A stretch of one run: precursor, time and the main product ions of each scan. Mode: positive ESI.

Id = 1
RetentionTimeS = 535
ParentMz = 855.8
> mz:227.0 y:100
> mz:243.9 y:95
> mz:159.0 y:70
> mz:362.9 y:62
> mz:268.9 y:45
> mz:242.9 y:42
> mz:712.6 y:42
> mz:175.0 y:40
> mz:362.9 y:40
> mz:594.8 y:40
> mz:170.0 y:39
> mz:279.0 y:39
> mz:585.5 y:39
> mz:629.5 y:39
> mz:853.8 y:39
> mz:227.0 y:38
> mz:510.8 y:38
> mz:598.9 y:38

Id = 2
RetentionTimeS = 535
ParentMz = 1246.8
> mz:226.9 y:100
> mz:362.9 y:27
> mz:430.9 y:22
> mz:169.1 y:16
> mz:828.0 y:16
> mz:487.2 y:15
> mz:289.0 y:15
> mz:566.9 y:15
> mz:1180.4 y:15
> mz:257.0 y:14
> mz:854.7 y:14
> mz:889.1 y:14
> mz:180.8 y:14
> mz:634.9 y:14
> mz:610.8 y:13
> mz:430.9 y:13
> mz:676.8 y:12
> mz:941.8 y:12

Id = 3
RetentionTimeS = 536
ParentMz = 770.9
> mz:226.9 y:100
> mz:159.0 y:33
> mz:362.9 y:28
> mz:430.9 y:15
> mz:228.9 y:14
> mz:294.9 y:14
> mz:228.0 y:12
> mz:317.5 y:10
> mz:556.9 y:9
> mz:151.2 y:9
> mz:152.6 y:9
> mz:702.0 y:9
> mz:514.5 y:8
> mz:767.6 y:8
> mz:744.5 y:8
> mz:56.7 y:8
> mz:425.2 y:8
> mz:610.8 y:8

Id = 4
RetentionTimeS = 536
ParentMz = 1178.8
> mz:227.0 y:100
> mz:430.9 y:50
> mz:362.9 y:44
> mz:498.9 y:43
> mz:566.9 y:30
> mz:821.8 y:26
> mz:307.3 y:26
> mz:160.0 y:24
> mz:121.6 y:23
> mz:702.5 y:23
> mz:363.0 y:22
> mz:729.8 y:21
> mz:290.1 y:20
> mz:634.9 y:20
> mz:669.2 y:20
> mz:924.2 y:20
> mz:461.3 y:20
> mz:421.7 y:19

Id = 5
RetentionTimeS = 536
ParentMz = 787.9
> mz:227.0 y:100
> mz:787.5 y:41
> mz:52.3 y:35
> mz:758.0 y:34
> mz:150.4 y:30
> mz:131.2 y:29
> mz:786.2 y:29
> mz:379.9 y:29
> mz:75.5 y:28
> mz:526.4 y:27
> mz:554.4 y:27
> mz:657.5 y:27
> mz:380.9 y:26
> mz:370.9 y:25
> mz:430.9 y:24
> mz:784.3 y:24
> mz:403.3 y:24
> mz:471.4 y:24

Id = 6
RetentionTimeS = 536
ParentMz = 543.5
> mz:543.4 y:100
> mz:524.1 y:90
> mz:58.9 y:85
> mz:485.4 y:81
> mz:45.3 y:78
> mz:543.3 y:78
> mz:230.9 y:72
> mz:341.4 y:70
> mz:543.4 y:70
> mz:181.0 y:65
> mz:135.0 y:64
> mz:252.9 y:64
> mz:473.1 y:64
> mz:524.6 y:62
> mz:366.9 y:61
> mz:96.3 y:59
> mz:163.1 y:59
> mz:308.8 y:59

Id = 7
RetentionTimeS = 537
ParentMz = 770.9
> mz:227.0 y:100
> mz:159.0 y:36
> mz:362.9 y:14
> mz:294.9 y:12
> mz:430.9 y:12
> mz:516.3 y:11
> mz:331.2 y:10
> mz:681.7 y:10
> mz:121.1 y:10
> mz:273.9 y:10
> mz:566.9 y:9
> mz:736.5 y:9
> mz:247.1 y:9
> mz:469.4 y:9
> mz:133.1 y:8
> mz:768.6 y:8
> mz:252.1 y:8
> mz:286.2 y:8

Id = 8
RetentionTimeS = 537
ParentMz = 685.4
> mz:685.4 y:100
> mz:227.0 y:54
> mz:683.6 y:36
> mz:683.5 y:26
> mz:489.8 y:22
> mz:683.5 y:22
> mz:683.4 y:20
> mz:557.5 y:20
> mz:620.4 y:19
> mz:685.6 y:19
> mz:159.0 y:19
> mz:178.1 y:18
> mz:109.1 y:18
> mz:205.1 y:18
> mz:355.3 y:18
> mz:394.2 y:17
> mz:328.9 y:17
> mz:620.3 y:17

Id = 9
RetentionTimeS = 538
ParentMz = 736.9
> mz:159.0 y:100
> mz:226.9 y:83
> mz:736.5 y:68
> mz:362.9 y:40
> mz:702.2 y:38
> mz:668.4 y:37
> mz:607.5 y:36
> mz:620.5 y:36
> mz:666.4 y:36
> mz:191.0 y:34
> mz:160.0 y:32
> mz:222.1 y:32
> mz:195.1 y:32
> mz:215.1 y:31
> mz:266.0 y:31
> mz:502.9 y:31
> mz:295.2 y:30
> mz:431.3 y:30

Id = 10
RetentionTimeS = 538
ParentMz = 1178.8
> mz:227.0 y:100
> mz:430.9 y:32
> mz:362.9 y:27
> mz:844.5 y:23
> mz:611.8 y:17
> mz:159.0 y:17
> mz:536.0 y:16
> mz:566.9 y:16
> mz:437.1 y:16
> mz:133.8 y:15
> mz:63.6 y:14
> mz:515.4 y:14
> mz:556.0 y:14
> mz:615.5 y:14
> mz:352.7 y:14
> mz:594.4 y:14
> mz:746.9 y:14
> mz:368.9 y:13

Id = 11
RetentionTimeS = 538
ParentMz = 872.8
> mz:227.0 y:100
> mz:159.0 y:78
> mz:362.9 y:40
> mz:62.9 y:38
> mz:873.0 y:32
> mz:300.9 y:31
> mz:343.0 y:31
> mz:352.9 y:30
> mz:545.8 y:30
> mz:259.9 y:28
> mz:252.2 y:26
> mz:261.9 y:26
> mz:306.2 y:26
> mz:68.2 y:25
> mz:442.8 y:25
> mz:599.6 y:25
> mz:125.1 y:24
> mz:521.3 y:24

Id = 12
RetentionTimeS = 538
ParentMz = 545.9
> mz:135.0 y:100
> mz:545.5 y:82
> mz:543.4 y:77
> mz:524.9 y:69
> mz:136.8 y:59
> mz:235.1 y:58
> mz:343.1 y:58
> mz:319.2 y:54
> mz:226.9 y:53
> mz:230.9 y:53
> mz:488.1 y:53
> mz:175.0 y:51
> mz:361.2 y:51
> mz:543.5 y:51
> mz:247.2 y:49
> mz:312.9 y:48
> mz:222.1 y:44
> mz:408.2 y:44

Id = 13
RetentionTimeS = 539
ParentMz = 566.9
> mz:227.0 y:100
> mz:159.0 y:100
> mz:134.8 y:24
> mz:564.4 y:23
> mz:221.1 y:23
> mz:138.1 y:23
> mz:228.0 y:22
> mz:413.9 y:22
> mz:131.7 y:22
> mz:347.2 y:22
> mz:547.3 y:21
> mz:564.8 y:21
> mz:553.4 y:20
> mz:71.6 y:19
> mz:453.2 y:19
> mz:533.3 y:19
> mz:115.9 y:18
> mz:60.1 y:17

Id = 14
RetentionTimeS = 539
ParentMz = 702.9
> mz:227.0 y:100
> mz:159.0 y:49
> mz:227.0 y:14
> mz:76.7 y:10
> mz:156.9 y:9
> mz:362.9 y:9
> mz:78.5 y:9
> mz:305.2 y:8
> mz:677.4 y:8
> mz:543.5 y:8
> mz:182.8 y:8
> mz:301.2 y:8
> mz:405.3 y:8
> mz:165.0 y:8
> mz:91.4 y:8
> mz:202.0 y:8
> mz:91.0 y:7
> mz:682.1 y:7

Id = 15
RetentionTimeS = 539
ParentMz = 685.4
> mz:685.4 y:100
> mz:159.0 y:33
> mz:683.6 y:29
> mz:226.9 y:29
> mz:683.5 y:29
> mz:685.6 y:26
> mz:243.9 y:22
> mz:682.4 y:21
> mz:231.1 y:20
> mz:571.1 y:20
> mz:649.9 y:19
> mz:663.7 y:19
> mz:620.4 y:18
> mz:535.3 y:18
> mz:611.7 y:17
> mz:108.0 y:17
> mz:663.1 y:17
> mz:538.8 y:16

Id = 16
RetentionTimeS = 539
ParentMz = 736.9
> mz:226.9 y:100
> mz:362.9 y:54
> mz:243.9 y:40
> mz:323.0 y:38
> mz:692.8 y:38
> mz:335.2 y:36
> mz:366.9 y:36
> mz:223.1 y:36
> mz:427.3 y:36
> mz:123.0 y:34
> mz:298.9 y:34
> mz:321.3 y:34
> mz:426.6 y:34
> mz:571.6 y:33
> mz:292.6 y:32
> mz:271.1 y:32
> mz:308.1 y:32
> mz:655.7 y:32

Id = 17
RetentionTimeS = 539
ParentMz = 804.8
> mz:227.0 y:100
> mz:465.2 y:46
> mz:171.1 y:36
> mz:92.8 y:35
> mz:294.9 y:34
> mz:765.8 y:34
> mz:159.0 y:34
> mz:351.9 y:32
> mz:792.3 y:32
> mz:507.2 y:32
> mz:805.2 y:32
> mz:437.2 y:31
> mz:802.6 y:31
> mz:469.3 y:30
> mz:498.9 y:30
> mz:89.9 y:29
> mz:278.2 y:29
> mz:323.1 y:28

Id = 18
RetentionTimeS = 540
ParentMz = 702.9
> mz:227.0 y:100
> mz:159.0 y:67
> mz:699.5 y:14
> mz:658.4 y:11
> mz:536.3 y:10
> mz:671.4 y:9
> mz:113.5 y:9
> mz:642.6 y:9
> mz:699.6 y:9
> mz:389.3 y:8
> mz:91.0 y:8
> mz:206.2 y:8
> mz:643.5 y:8
> mz:215.1 y:8
> mz:362.9 y:8
> mz:635.4 y:8
> mz:366.9 y:8
> mz:523.8 y:8

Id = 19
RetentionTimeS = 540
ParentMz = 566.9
> mz:159.0 y:100
> mz:227.0 y:88
> mz:359.1 y:19
> mz:230.9 y:19
> mz:202.9 y:17
> mz:565.2 y:17
> mz:366.9 y:16
> mz:122.5 y:16
> mz:160.0 y:15
> mz:564.4 y:15
> mz:263.1 y:15
> mz:458.8 y:14
> mz:157.0 y:14
> mz:201.0 y:14
> mz:261.1 y:14
> mz:413.2 y:14
> mz:68.2 y:13
> mz:329.2 y:13

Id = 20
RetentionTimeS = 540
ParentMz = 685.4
> mz:685.4 y:100
> mz:227.0 y:75
> mz:159.0 y:46
> mz:107.2 y:32
> mz:505.6 y:30
> mz:496.1 y:29
> mz:654.2 y:29
> mz:181.1 y:28
> mz:350.2 y:28
> mz:682.4 y:27
> mz:117.6 y:26
> mz:683.8 y:26
> mz:108.0 y:24
> mz:682.5 y:24
> mz:166.1 y:24
> mz:179.1 y:23
> mz:638.6 y:23
> mz:207.2 y:23

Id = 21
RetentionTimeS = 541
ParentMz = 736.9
> mz:227.0 y:100
> mz:159.0 y:43
> mz:329.2 y:40
> mz:672.4 y:32
> mz:736.5 y:31
> mz:546.0 y:29
> mz:733.8 y:28
> mz:261.1 y:27
> mz:704.8 y:27
> mz:737.1 y:27
> mz:186.3 y:27
> mz:664.4 y:26
> mz:717.2 y:26
> mz:123.9 y:26
> mz:529.4 y:25
> mz:328.0 y:24
> mz:362.9 y:24
> mz:393.1 y:24

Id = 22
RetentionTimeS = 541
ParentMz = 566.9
> mz:159.0 y:100
> mz:227.0 y:90
> mz:160.7 y:17
> mz:230.9 y:17
> mz:467.1 y:16
> mz:252.9 y:16
> mz:285.1 y:15
> mz:91.0 y:15
> mz:160.0 y:15
> mz:566.7 y:15
> mz:327.2 y:14
> mz:382.9 y:14
> mz:567.0 y:14
> mz:164.1 y:14
> mz:263.1 y:14
> mz:362.9 y:14
> mz:161.0 y:13
> mz:274.9 y:13

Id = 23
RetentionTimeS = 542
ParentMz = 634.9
> mz:227.0 y:100
> mz:159.0 y:79
> mz:160.0 y:25
> mz:91.0 y:22
> mz:362.9 y:19
> mz:227.1 y:15
> mz:457.0 y:15
> mz:82.1 y:14
> mz:532.4 y:14
> mz:498.9 y:13
> mz:228.0 y:13
> mz:572.5 y:13
> mz:294.2 y:13
> mz:616.4 y:13
> mz:195.0 y:13
> mz:594.8 y:13
> mz:212.8 y:12
> mz:95.1 y:12

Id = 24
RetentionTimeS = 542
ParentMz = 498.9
> mz:159.0 y:100
> mz:227.0 y:48
> mz:162.9 y:26
> mz:91.0 y:25
> mz:123.9 y:21
> mz:144.9 y:19
> mz:267.2 y:18
> mz:350.2 y:18
> mz:263.2 y:17
> mz:453.8 y:17
> mz:390.3 y:16
> mz:103.8 y:15
> mz:123.0 y:15
> mz:230.9 y:15
> mz:131.8 y:15
> mz:58.4 y:15
> mz:160.0 y:14
> mz:456.9 y:13

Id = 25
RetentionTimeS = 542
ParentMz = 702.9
> mz:227.0 y:100
> mz:159.0 y:49
> mz:228.0 y:10
> mz:699.6 y:10
> mz:160.9 y:9
> mz:230.9 y:9
> mz:362.9 y:8
> mz:700.7 y:8
> mz:137.3 y:8
> mz:430.9 y:8
> mz:108.0 y:7
> mz:242.9 y:7
> mz:349.2 y:7
> mz:699.6 y:7
> mz:165.0 y:7
> mz:181.1 y:7
> mz:117.3 y:7
> mz:569.5 y:7

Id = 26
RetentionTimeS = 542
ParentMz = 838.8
> mz:227.0 y:100
> mz:362.9 y:28
> mz:159.0 y:15
> mz:294.9 y:11
> mz:229.0 y:10
> mz:364.0 y:10
> mz:430.9 y:9
> mz:70.6 y:8
> mz:198.5 y:7
> mz:46.1 y:7
> mz:47.8 y:7
> mz:228.0 y:7
> mz:834.4 y:6
> mz:135.0 y:6
> mz:359.6 y:6
> mz:693.6 y:6
> mz:297.0 y:6
> mz:82.5 y:6

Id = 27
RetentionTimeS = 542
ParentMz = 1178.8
> mz:430.9 y:100
> mz:227.0 y:98
> mz:362.9 y:62
> mz:566.9 y:41
> mz:159.0 y:38
> mz:702.9 y:37
> mz:634.9 y:25
> mz:507.3 y:22
> mz:91.8 y:21
> mz:173.0 y:21
> mz:635.3 y:21
> mz:50.0 y:21
> mz:394.9 y:21
> mz:433.9 y:21
> mz:403.9 y:20
> mz:799.6 y:20
> mz:809.1 y:20
> mz:72.9 y:20

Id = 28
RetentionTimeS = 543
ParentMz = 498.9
> mz:159.0 y:100
> mz:227.0 y:55
> mz:162.9 y:25
> mz:122.4 y:19
> mz:108.2 y:18
> mz:498.9 y:18
> mz:90.2 y:17
> mz:73.0 y:17
> mz:497.3 y:15
> mz:91.0 y:14
> mz:143.1 y:14
> mz:159.2 y:14
> mz:91.0 y:14
> mz:230.9 y:14
> mz:102.9 y:13
> mz:172.1 y:13
> mz:103.2 y:13
> mz:496.6 y:13

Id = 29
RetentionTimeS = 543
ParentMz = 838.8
> mz:227.0 y:100
> mz:362.9 y:34
> mz:159.0 y:18
> mz:498.9 y:8
> mz:498.9 y:6
> mz:566.9 y:6
> mz:430.9 y:6
> mz:121.1 y:5
> mz:818.9 y:5
> mz:137.1 y:5
> mz:415.3 y:5
> mz:182.3 y:5
> mz:179.0 y:5
> mz:216.9 y:5
> mz:249.2 y:4
> mz:380.9 y:4
> mz:226.7 y:4
> mz:782.7 y:4

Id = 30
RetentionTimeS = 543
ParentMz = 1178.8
> mz:227.0 y:100
> mz:159.0 y:53
> mz:362.9 y:40
> mz:634.9 y:31
> mz:153.0 y:23
> mz:793.8 y:19
> mz:498.9 y:18
> mz:430.9 y:17
> mz:770.9 y:17
> mz:669.7 y:17
> mz:941.9 y:17
> mz:71.6 y:17
> mz:294.9 y:17
> mz:501.0 y:16
> mz:131.5 y:16
> mz:567.9 y:16
> mz:571.3 y:16
> mz:151.9 y:15

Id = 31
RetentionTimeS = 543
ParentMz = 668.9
> mz:227.0 y:100
> mz:159.0 y:35
> mz:159.0 y:22
> mz:329.3 y:21
> mz:268.9 y:19
> mz:59.8 y:18
> mz:184.8 y:18
> mz:283.3 y:17
> mz:231.0 y:17
> mz:161.0 y:16
> mz:125.0 y:16
> mz:311.3 y:16
> mz:338.9 y:15
> mz:360.9 y:15
> mz:529.4 y:15
> mz:559.5 y:15
> mz:668.8 y:15
> mz:283.3 y:15

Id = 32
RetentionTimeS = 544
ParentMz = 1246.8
> mz:226.9 y:100
> mz:430.9 y:32
> mz:362.9 y:32
> mz:566.9 y:26
> mz:498.9 y:24
> mz:702.9 y:23
> mz:147.5 y:19
> mz:242.9 y:19
> mz:301.1 y:19
> mz:770.2 y:19
> mz:466.2 y:19
> mz:756.7 y:19
> mz:399.3 y:19
> mz:678.8 y:18
> mz:1027.6 y:18
> mz:452.2 y:17
> mz:159.0 y:17
> mz:501.4 y:16

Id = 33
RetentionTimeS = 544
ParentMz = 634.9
> mz:159.0 y:100
> mz:227.0 y:64
> mz:91.0 y:19
> mz:162.9 y:12
> mz:228.0 y:10
> mz:134.8 y:9
> mz:570.7 y:9
> mz:573.5 y:9
> mz:196.1 y:8
> mz:263.2 y:8
> mz:301.2 y:8
> mz:329.3 y:8
> mz:89.5 y:7
> mz:467.3 y:7
> mz:495.3 y:7
> mz:503.3 y:7
> mz:161.0 y:7
> mz:226.6 y:7

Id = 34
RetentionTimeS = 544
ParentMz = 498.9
> mz:159.0 y:100
> mz:227.0 y:55
> mz:275.2 y:18
> mz:147.8 y:17
> mz:160.0 y:16
> mz:496.8 y:16
> mz:477.9 y:16
> mz:320.9 y:15
> mz:329.2 y:15
> mz:139.1 y:15
> mz:57.1 y:14
> mz:403.3 y:14
> mz:366.9 y:14
> mz:165.5 y:14
> mz:131.8 y:13
> mz:162.9 y:13
> mz:384.4 y:13
> mz:184.9 y:13

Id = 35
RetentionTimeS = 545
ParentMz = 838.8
> mz:227.0 y:100
> mz:362.9 y:38
> mz:159.0 y:29
> mz:430.9 y:24
> mz:294.9 y:14
> mz:228.0 y:12
> mz:498.9 y:10
> mz:826.4 y:8
> mz:92.5 y:8
> mz:165.1 y:7
> mz:172.2 y:7
> mz:329.2 y:7
> mz:438.2 y:6
> mz:71.6 y:6
> mz:363.9 y:6
> mz:190.9 y:6
> mz:739.4 y:6
> mz:157.5 y:6

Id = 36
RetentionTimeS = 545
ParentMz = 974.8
> mz:227.0 y:100
> mz:430.9 y:31
> mz:159.0 y:22
> mz:362.9 y:22
> mz:366.9 y:12
> mz:465.2 y:12
> mz:201.0 y:11
> mz:566.9 y:11
> mz:495.9 y:10
> mz:160.0 y:10
> mz:189.1 y:9
> mz:216.5 y:9
> mz:524.9 y:9
> mz:582.8 y:9
> mz:842.5 y:9
> mz:146.6 y:8
> mz:295.0 y:8
> mz:831.1 y:8

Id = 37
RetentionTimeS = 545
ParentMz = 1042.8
> mz:227.0 y:100
> mz:362.9 y:62
> mz:430.9 y:47
> mz:465.2 y:28
> mz:159.0 y:15
> mz:498.9 y:15
> mz:294.9 y:13
> mz:431.9 y:13
> mz:329.2 y:13
> mz:80.3 y:12
> mz:363.9 y:12
> mz:634.9 y:12
> mz:566.9 y:11
> mz:661.4 y:11
> mz:244.9 y:11
> mz:311.0 y:11
> mz:766.7 y:11
> mz:228.0 y:11

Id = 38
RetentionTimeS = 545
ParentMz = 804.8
> mz:227.0 y:100
> mz:159.0 y:47
> mz:329.2 y:38
> mz:465.2 y:29
> mz:397.2 y:24
> mz:430.9 y:22
> mz:319.2 y:19
> mz:730.4 y:17
> mz:84.2 y:17
> mz:133.0 y:17
> mz:802.5 y:17
> mz:53.0 y:16
> mz:430.0 y:16
> mz:735.6 y:16
> mz:469.4 y:15
> mz:595.5 y:15
> mz:83.3 y:15
> mz:469.4 y:15

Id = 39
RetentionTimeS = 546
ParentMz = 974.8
> mz:227.0 y:100
> mz:430.9 y:64
> mz:159.0 y:36
> mz:362.9 y:28
> mz:329.2 y:25
> mz:228.0 y:21
> mz:465.2 y:18
> mz:420.8 y:13
> mz:363.9 y:11
> mz:330.2 y:10
> mz:601.2 y:10
> mz:230.9 y:9
> mz:498.9 y:9
> mz:247.1 y:8
> mz:209.6 y:8
> mz:306.8 y:8
> mz:154.0 y:8
> mz:195.0 y:8

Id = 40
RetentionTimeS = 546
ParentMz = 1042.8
> mz:227.0 y:100
> mz:430.9 y:40
> mz:362.9 y:39
> mz:329.2 y:35
> mz:227.9 y:19
> mz:465.2 y:15
> mz:159.0 y:14
> mz:466.2 y:14
> mz:330.3 y:13
> mz:498.9 y:13
> mz:465.3 y:13
> mz:73.3 y:12
> mz:348.0 y:11
> mz:566.9 y:11
> mz:49.3 y:11
> mz:620.1 y:11
> mz:805.2 y:10
> mz:294.9 y:10

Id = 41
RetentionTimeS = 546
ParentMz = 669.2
> mz:329.2 y:100
> mz:465.2 y:64
> mz:227.0 y:54
> mz:397.2 y:54
> mz:669.5 y:51
> mz:243.9 y:45
> mz:298.9 y:45
> mz:624.0 y:44
> mz:383.0 y:40
> mz:611.9 y:39
> mz:669.6 y:39
> mz:362.9 y:39
> mz:590.8 y:38
> mz:265.9 y:36
> mz:175.1 y:35
> mz:621.9 y:35
> mz:665.4 y:34
> mz:669.5 y:34

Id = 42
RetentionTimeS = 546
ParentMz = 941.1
> mz:329.2 y:100
> mz:227.0 y:90
> mz:362.9 y:88
> mz:159.0 y:83
> mz:330.3 y:78
> mz:533.2 y:76
> mz:465.2 y:67
> mz:769.7 y:52
> mz:466.2 y:48
> mz:706.6 y:44
> mz:252.9 y:44
> mz:397.2 y:44
> mz:127.6 y:42
> mz:184.4 y:42
> mz:135.0 y:40
> mz:301.2 y:40
> mz:468.3 y:40
> mz:592.8 y:40

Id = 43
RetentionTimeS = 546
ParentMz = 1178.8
> mz:227.0 y:100
> mz:329.2 y:68
> mz:362.9 y:38
> mz:430.9 y:31
> mz:703.5 y:22
> mz:278.5 y:19
> mz:566.9 y:19
> mz:228.0 y:17
> mz:149.1 y:16
> mz:397.2 y:16
> mz:164.9 y:16
> mz:322.7 y:16
> mz:466.2 y:16
> mz:367.4 y:15
> mz:515.1 y:15
> mz:659.2 y:14
> mz:899.1 y:14
> mz:498.9 y:14

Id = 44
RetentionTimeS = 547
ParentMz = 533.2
> mz:329.2 y:100
> mz:330.3 y:63
> mz:532.9 y:54
> mz:531.4 y:45
> mz:96.0 y:39
> mz:335.3 y:36
> mz:227.0 y:35
> mz:418.4 y:33
> mz:126.1 y:33
> mz:162.9 y:32
> mz:331.2 y:32
> mz:487.3 y:31
> mz:279.2 y:29
> mz:128.1 y:29
> mz:465.4 y:28
> mz:515.4 y:28
> mz:531.5 y:28
> mz:533.5 y:28

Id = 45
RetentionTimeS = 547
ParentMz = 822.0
> mz:226.9 y:100
> mz:329.2 y:86
> mz:159.0 y:40
> mz:546.7 y:34
> mz:478.9 y:31
> mz:148.4 y:29
> mz:137.1 y:28
> mz:439.2 y:28
> mz:619.4 y:28
> mz:465.2 y:27
> mz:479.2 y:27
> mz:786.5 y:27
> mz:465.3 y:26
> mz:162.9 y:26
> mz:495.2 y:26
> mz:570.7 y:26
> mz:109.0 y:25
> mz:311.9 y:25

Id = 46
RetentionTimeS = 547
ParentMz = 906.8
> mz:227.0 y:100
> mz:329.2 y:33
> mz:362.9 y:27
> mz:465.2 y:21
> mz:159.0 y:19
> mz:430.9 y:15
> mz:331.2 y:15
> mz:330.2 y:13
> mz:466.2 y:13
> mz:634.9 y:12
> mz:294.9 y:11
> mz:703.5 y:11
> mz:397.2 y:11
> mz:241.1 y:9
> mz:506.8 y:8
> mz:121.3 y:8
> mz:120.1 y:8
> mz:771.0 y:8

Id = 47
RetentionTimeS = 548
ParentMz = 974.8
> mz:227.0 y:100
> mz:362.9 y:45
> mz:159.0 y:40
> mz:329.2 y:29
> mz:430.9 y:27
> mz:465.2 y:26
> mz:330.3 y:19
> mz:566.9 y:16
> mz:466.2 y:15
> mz:498.9 y:14
> mz:365.5 y:11
> mz:617.2 y:11
> mz:307.2 y:11
> mz:703.5 y:11
> mz:499.0 y:10
> mz:91.0 y:10
> mz:227.0 y:10
> mz:242.9 y:9

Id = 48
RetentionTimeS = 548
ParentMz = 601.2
> mz:329.2 y:100
> mz:159.0 y:75
> mz:227.0 y:48
> mz:105.1 y:28
> mz:599.5 y:28
> mz:487.4 y:27
> mz:330.3 y:27
> mz:599.3 y:27
> mz:331.1 y:24
> mz:362.9 y:23
> mz:129.0 y:23
> mz:65.2 y:22
> mz:246.7 y:22
> mz:445.3 y:21
> mz:366.5 y:19
> mz:372.3 y:19
> mz:419.4 y:19
> mz:124.0 y:19

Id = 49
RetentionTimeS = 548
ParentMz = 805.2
> mz:329.2 y:100
> mz:227.0 y:64
> mz:330.2 y:55
> mz:362.9 y:43
> mz:397.2 y:40
> mz:466.2 y:35
> mz:465.2 y:34
> mz:159.0 y:29
> mz:294.9 y:23
> mz:169.8 y:22
> mz:389.4 y:21
> mz:236.1 y:21
> mz:331.2 y:21
> mz:185.9 y:20
> mz:298.9 y:20
> mz:151.7 y:19
> mz:205.1 y:19
> mz:295.9 y:19

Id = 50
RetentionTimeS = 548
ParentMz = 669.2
> mz:329.2 y:100
> mz:159.0 y:84
> mz:226.9 y:67
> mz:397.2 y:54
> mz:667.4 y:49
> mz:330.3 y:40
> mz:465.2 y:36
> mz:91.0 y:30
> mz:362.9 y:30
> mz:669.4 y:28
> mz:162.9 y:28
> mz:311.3 y:28
> mz:152.1 y:27
> mz:669.5 y:27
> mz:155.7 y:26
> mz:125.1 y:25
> mz:430.9 y:23
> mz:456.3 y:23

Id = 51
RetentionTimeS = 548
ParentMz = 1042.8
> mz:227.0 y:100
> mz:159.0 y:63
> mz:329.2 y:62
> mz:362.9 y:42
> mz:465.2 y:38
> mz:294.9 y:28
> mz:430.9 y:26
> mz:465.2 y:24
> mz:242.9 y:24
> mz:498.9 y:21
> mz:466.2 y:20
> mz:566.9 y:18
> mz:705.5 y:18
> mz:423.1 y:16
> mz:227.9 y:15
> mz:509.2 y:15
> mz:635.5 y:15
> mz:53.3 y:15

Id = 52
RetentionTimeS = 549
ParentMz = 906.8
> mz:227.0 y:100
> mz:362.9 y:43
> mz:159.0 y:34
> mz:465.2 y:13
> mz:329.2 y:12
> mz:498.9 y:11
> mz:430.9 y:11
> mz:330.3 y:11
> mz:77.2 y:10
> mz:412.2 y:10
> mz:171.3 y:9
> mz:466.2 y:9
> mz:76.5 y:9
> mz:364.9 y:9
> mz:722.0 y:9
> mz:115.1 y:9
> mz:466.0 y:9
> mz:625.9 y:9

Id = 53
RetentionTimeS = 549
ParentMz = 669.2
> mz:329.2 y:100
> mz:159.0 y:67
> mz:227.0 y:57
> mz:465.2 y:37
> mz:330.2 y:29
> mz:371.9 y:20
> mz:418.3 y:20
> mz:116.5 y:20
> mz:669.6 y:20
> mz:561.4 y:19
> mz:611.4 y:19
> mz:589.0 y:18
> mz:667.6 y:18
> mz:135.0 y:17
> mz:163.0 y:17
> mz:667.5 y:17
> mz:669.5 y:17
> mz:91.0 y:16

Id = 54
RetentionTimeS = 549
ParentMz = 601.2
> mz:329.2 y:100
> mz:159.0 y:92
> mz:330.2 y:59
> mz:362.9 y:46
> mz:601.4 y:40
> mz:598.9 y:38
> mz:227.0 y:38
> mz:599.5 y:38
> mz:581.4 y:36
> mz:78.6 y:32
> mz:237.1 y:31
> mz:486.3 y:31
> mz:78.2 y:31
> mz:429.2 y:31
> mz:49.3 y:30
> mz:91.0 y:30
> mz:331.3 y:30
> mz:601.5 y:30

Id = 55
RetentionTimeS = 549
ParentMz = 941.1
> mz:227.0 y:100
> mz:329.2 y:69
> mz:330.2 y:46
> mz:465.2 y:45
> mz:159.0 y:43
> mz:430.9 y:38
> mz:331.3 y:33
> mz:362.9 y:33
> mz:267.1 y:27
> mz:123.9 y:26
> mz:582.9 y:25
> mz:169.0 y:25
> mz:46.7 y:24
> mz:303.2 y:24
> mz:352.8 y:24
> mz:396.2 y:24
> mz:122.9 y:23
> mz:265.2 y:22

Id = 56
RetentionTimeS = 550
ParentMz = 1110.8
> mz:362.9 y:100
> mz:227.0 y:86
> mz:498.9 y:56
> mz:465.2 y:42
> mz:159.0 y:41
> mz:430.9 y:38
> mz:634.9 y:30
> mz:398.3 y:27
> mz:230.9 y:26
> mz:329.2 y:24
> mz:566.9 y:24
> mz:227.9 y:22
> mz:65.1 y:22
> mz:351.3 y:22
> mz:431.0 y:22
> mz:294.9 y:22
> mz:433.4 y:22
> mz:565.1 y:21

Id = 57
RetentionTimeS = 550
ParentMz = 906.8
> mz:227.0 y:100
> mz:430.9 y:24
> mz:362.9 y:24
> mz:159.0 y:20
> mz:498.9 y:10
> mz:174.9 y:9
> mz:363.9 y:9
> mz:294.9 y:9
> mz:223.9 y:7
> mz:616.3 y:7
> mz:167.3 y:7
> mz:321.5 y:7
> mz:218.7 y:6
> mz:177.8 y:6
> mz:188.8 y:6
> mz:194.6 y:6
> mz:227.9 y:6
> mz:752.5 y:6

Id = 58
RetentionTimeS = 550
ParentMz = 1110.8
> mz:227.0 y:100
> mz:430.9 y:57
> mz:362.9 y:38
> mz:498.9 y:29
> mz:770.8 y:22
> mz:224.2 y:18
> mz:256.4 y:17
> mz:329.3 y:17
> mz:365.0 y:16
> mz:159.0 y:15
> mz:431.9 y:15
> mz:226.6 y:14
> mz:71.0 y:14
> mz:303.2 y:14
> mz:119.4 y:13
> mz:161.0 y:13
> mz:500.9 y:13
> mz:567.0 y:13

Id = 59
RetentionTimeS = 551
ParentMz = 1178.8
> mz:227.0 y:100
> mz:159.0 y:40
> mz:498.9 y:34
> mz:430.9 y:31
> mz:634.9 y:19
> mz:362.9 y:19
> mz:794.3 y:16
> mz:277.1 y:15
> mz:568.9 y:15
> mz:211.1 y:14
> mz:243.9 y:13
> mz:465.2 y:13
> mz:634.9 y:13
> mz:294.9 y:13
> mz:409.4 y:13
> mz:498.9 y:13
> mz:566.9 y:13
> mz:1040.2 y:13

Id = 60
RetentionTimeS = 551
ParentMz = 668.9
> mz:226.9 y:100
> mz:159.0 y:65
> mz:329.2 y:45
> mz:487.2 y:22
> mz:195.1 y:21
> mz:283.3 y:20
> mz:435.2 y:20
> mz:515.4 y:20
> mz:669.2 y:20
> mz:230.9 y:20
> mz:426.2 y:20
> mz:435.3 y:20
> mz:131.2 y:19
> mz:397.3 y:19
> mz:465.2 y:18
> mz:359.3 y:18
> mz:367.2 y:18
> mz:665.4 y:18

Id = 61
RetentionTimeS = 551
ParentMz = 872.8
> mz:226.9 y:100
> mz:465.2 y:22
> mz:159.0 y:21
> mz:228.0 y:21
> mz:294.9 y:20
> mz:430.9 y:18
> mz:195.0 y:13
> mz:330.2 y:13
> mz:79.2 y:13
> mz:263.1 y:13
> mz:284.9 y:13
> mz:337.3 y:13
> mz:498.9 y:13
> mz:702.9 y:13
> mz:837.6 y:12
> mz:253.1 y:12
> mz:299.9 y:12
> mz:465.3 y:12

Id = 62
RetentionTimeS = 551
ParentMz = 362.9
> mz:159.0 y:100
> mz:226.9 y:35
> mz:158.7 y:29
> mz:161.0 y:29
> mz:230.2 y:28
> mz:123.1 y:24
> mz:135.9 y:24
> mz:182.9 y:22
> mz:363.3 y:22
> mz:360.3 y:21
> mz:64.7 y:20
> mz:226.9 y:19
> mz:200.0 y:18
> mz:361.2 y:17
> mz:172.0 y:6

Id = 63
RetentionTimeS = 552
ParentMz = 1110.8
> mz:227.0 y:100
> mz:362.9 y:65
> mz:430.9 y:55
> mz:566.9 y:44
> mz:294.9 y:41
> mz:159.0 y:32
> mz:58.3 y:24
> mz:227.0 y:24
> mz:567.9 y:22
> mz:376.3 y:21
> mz:227.0 y:20
> mz:359.1 y:20
> mz:634.9 y:18
> mz:608.8 y:17
> mz:786.1 y:17
> mz:568.9 y:17
> mz:254.8 y:16
> mz:974.8 y:16

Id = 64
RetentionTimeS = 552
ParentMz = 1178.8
> mz:227.0 y:100
> mz:362.9 y:52
> mz:566.9 y:38
> mz:430.9 y:37
> mz:498.9 y:33
> mz:206.4 y:26
> mz:107.0 y:23
> mz:109.0 y:22
> mz:268.4 y:22
> mz:391.3 y:20
> mz:868.8 y:20
> mz:159.0 y:19
> mz:226.9 y:18
> mz:662.7 y:18
> mz:980.7 y:18
> mz:63.7 y:18
> mz:149.2 y:18
> mz:286.9 y:18

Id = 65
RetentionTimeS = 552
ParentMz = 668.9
> mz:329.2 y:100
> mz:226.9 y:88
> mz:198.0 y:36
> mz:203.1 y:35
> mz:496.8 y:35
> mz:159.0 y:34
> mz:273.1 y:34
> mz:228.0 y:32
> mz:293.2 y:32
> mz:420.9 y:32
> mz:311.3 y:30
> mz:645.4 y:29
> mz:170.0 y:29
> mz:329.3 y:29
> mz:273.3 y:28
> mz:301.2 y:28
> mz:668.8 y:28
> mz:91.0 y:27

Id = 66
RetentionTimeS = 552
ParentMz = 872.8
> mz:226.9 y:100
> mz:159.0 y:71
> mz:362.9 y:51
> mz:500.3 y:37
> mz:834.2 y:35
> mz:179.1 y:33
> mz:329.2 y:33
> mz:52.7 y:32
> mz:163.1 y:32
> mz:228.0 y:32
> mz:324.1 y:32
> mz:573.2 y:32
> mz:508.3 y:30
> mz:562.6 y:30
> mz:123.0 y:29
> mz:465.2 y:29
> mz:466.3 y:29
> mz:433.1 y:29

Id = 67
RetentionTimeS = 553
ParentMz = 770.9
> mz:227.0 y:100
> mz:159.0 y:95
> mz:430.9 y:31
> mz:294.9 y:25
> mz:362.9 y:21
> mz:298.4 y:19
> mz:330.2 y:18
> mz:242.9 y:18
> mz:161.0 y:17
> mz:513.8 y:17
> mz:282.9 y:16
> mz:452.8 y:16
> mz:726.6 y:16
> mz:100.9 y:16
> mz:118.6 y:15
> mz:200.9 y:15
> mz:216.9 y:15
> mz:229.0 y:15

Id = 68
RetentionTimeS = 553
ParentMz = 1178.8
> mz:226.9 y:100
> mz:362.9 y:80
> mz:430.9 y:76
> mz:498.9 y:50
> mz:566.9 y:30
> mz:294.9 y:27
> mz:159.0 y:25
> mz:213.0 y:24
> mz:603.4 y:24
> mz:867.2 y:24
> mz:566.9 y:23
> mz:906.8 y:23
> mz:1110.8 y:22
> mz:733.4 y:22
> mz:53.4 y:21
> mz:702.8 y:21
> mz:746.1 y:20
> mz:772.9 y:19

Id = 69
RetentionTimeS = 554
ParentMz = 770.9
> mz:227.0 y:100
> mz:159.0 y:26
> mz:362.9 y:23
> mz:770.6 y:22
> mz:288.9 y:17
> mz:205.3 y:16
> mz:709.6 y:16
> mz:117.0 y:16
> mz:119.8 y:16
> mz:770.5 y:16
> mz:474.4 y:15
> mz:476.9 y:14
> mz:542.5 y:14
> mz:228.0 y:14
> mz:747.7 y:14
> mz:247.2 y:13
> mz:561.8 y:13
> mz:661.4 y:13

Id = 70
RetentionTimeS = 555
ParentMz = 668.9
> mz:226.9 y:100
> mz:227.1 y:44
> mz:640.7 y:38
> mz:159.0 y:33
> mz:389.3 y:33
> mz:443.3 y:33
> mz:456.8 y:33
> mz:91.0 y:31
> mz:304.9 y:30
> mz:637.9 y:29
> mz:665.4 y:29
> mz:190.9 y:28
> mz:329.3 y:28
> mz:537.3 y:28
> mz:83.6 y:27
> mz:175.1 y:27
> mz:230.0 y:27
> mz:486.8 y:27

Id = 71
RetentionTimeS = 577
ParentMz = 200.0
> mz:175.0 y:100
> mz:157.0 y:48
> mz:122.9 y:44
> mz:120.9 y:42
> mz:159.0 y:41
> mz:141.0 y:34
> mz:139.0 y:31
> mz:162.0 y:31
> mz:49.6 y:28
> mz:134.9 y:28
> mz:173.0 y:28
> mz:82.6 y:27
> mz:142.0 y:27
> mz:177.0 y:26
> mz:140.4 y:25
> mz:177.0 y:25
> mz:110.3 y:24
> mz:129.0 y:24

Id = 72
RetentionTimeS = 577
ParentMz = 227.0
> mz:121.0 y:100
> mz:139.0 y:67
> mz:167.0 y:67
> mz:157.0 y:49
> mz:175.0 y:42
> mz:177.9 y:41
> mz:185.0 y:37
> mz:118.9 y:37
> mz:201.4 y:33
> mz:105.0 y:32
> mz:186.9 y:32
> mz:201.0 y:31
> mz:161.7 y:30
> mz:183.9 y:30
> mz:146.9 y:29
> mz:183.9 y:29
> mz:90.6 y:28
> mz:179.0 y:28

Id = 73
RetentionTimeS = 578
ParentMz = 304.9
> mz:263.9 y:100
> mz:227.9 y:78
> mz:237.9 y:51
> mz:209.9 y:31
> mz:216.9 y:29
> mz:203.9 y:27
> mz:257.9 y:27
> mz:263.8 y:26
> mz:53.9 y:26
> mz:199.0 y:25
> mz:239.9 y:25
> mz:188.9 y:24
> mz:245.9 y:24
> mz:269.9 y:24
> mz:263.9 y:23
> mz:245.9 y:23
> mz:260.9 y:23
> mz:272.9 y:22

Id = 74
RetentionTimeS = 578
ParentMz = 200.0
> mz:122.9 y:100
> mz:157.0 y:62
> mz:121.0 y:43
> mz:159.0 y:42
> mz:141.0 y:37
> mz:158.0 y:36
> mz:177.0 y:36
> mz:140.0 y:35
> mz:150.0 y:33
> mz:51.1 y:29
> mz:149.8 y:28
> mz:66.3 y:27
> mz:185.0 y:27
> mz:93.9 y:26
> mz:168.9 y:26
> mz:194.9 y:26
> mz:58.4 y:24
> mz:73.3 y:23

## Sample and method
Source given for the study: Actinomyces
Mass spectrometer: maXis
Study: ICBG Stuffs Upload
Accession: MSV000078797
